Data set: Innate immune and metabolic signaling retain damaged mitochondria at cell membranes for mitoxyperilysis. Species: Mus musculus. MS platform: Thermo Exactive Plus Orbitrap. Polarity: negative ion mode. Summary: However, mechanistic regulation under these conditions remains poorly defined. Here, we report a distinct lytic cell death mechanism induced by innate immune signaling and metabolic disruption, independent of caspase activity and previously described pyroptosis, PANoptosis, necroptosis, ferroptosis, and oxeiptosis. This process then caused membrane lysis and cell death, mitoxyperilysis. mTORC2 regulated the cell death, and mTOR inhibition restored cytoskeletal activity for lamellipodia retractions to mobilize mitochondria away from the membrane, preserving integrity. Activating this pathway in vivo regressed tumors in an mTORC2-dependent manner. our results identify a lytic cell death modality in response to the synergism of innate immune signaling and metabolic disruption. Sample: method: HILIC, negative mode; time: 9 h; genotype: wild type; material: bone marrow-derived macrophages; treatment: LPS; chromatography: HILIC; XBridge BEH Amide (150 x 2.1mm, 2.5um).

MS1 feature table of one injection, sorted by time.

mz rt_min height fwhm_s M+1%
463.7663 5.25 9.2e5 7 -
129.0034 5.25 8.0e5 7 -
301.1208 5.25 7.2e5 11 -
129.0340 5.25 6.0e5 12 -
341.1967 5.25 2.8e5 19 -
75.0084 5.25 1.5e5 21 -
873.5550 5.28 1.0e6 9 40
228.9442 5.28 7.9e5 33 -
111.0087 5.28 6.0e5 14 -
812.5472 5.28 5.5e5 14 -
99.0087 5.28 5.0e5 12 -
218.6325 5.28 3.4e5 14 -
832.5133 5.28 2.8e5 12 -
112.1123 5.28 2.5e5 14 -
112.1132 5.28 1.2e5 17 -
202.1083 5.32 9.0e5 14 -
117.9287 5.32 8.3e5 31 -
129.0350 5.32 8.2e5 16 -
85.0375 5.32 7.0e5 16 -
129.0039 5.32 7.0e5 9 -
85.0499 5.32 6.1e5 9 -
117.0556 5.32 6.0e5 12 -
847.5386 5.32 4.7e5 12 -
821.5566 5.32 4.4e5 7 -
114.9340 5.32 3.4e5 17 -
128.9902 5.32 3.0e5 12 -
85.0135 5.32 2.4e5 14 -
128.9782 5.32 2.1e5 17 -
85.0444 5.32 1.2e5 14 -
85.0214 5.36 6.6e5 14 -
129.0359 5.36 6.2e5 7 -
85.0380 5.36 5.7e5 14 -
85.0084 5.36 5.5e5 10 -
60.0166 5.36 4.4e5 28 -
273.1266 5.36 4.2e5 21 -
129.0588 5.36 4.2e5 19 -
806.5003 5.36 4.2e5 10 -
849.5544 5.36 3.4e5 12 -
831.5049 5.36 3.0e5 10 -
129.0443 5.36 1.8e5 14 -
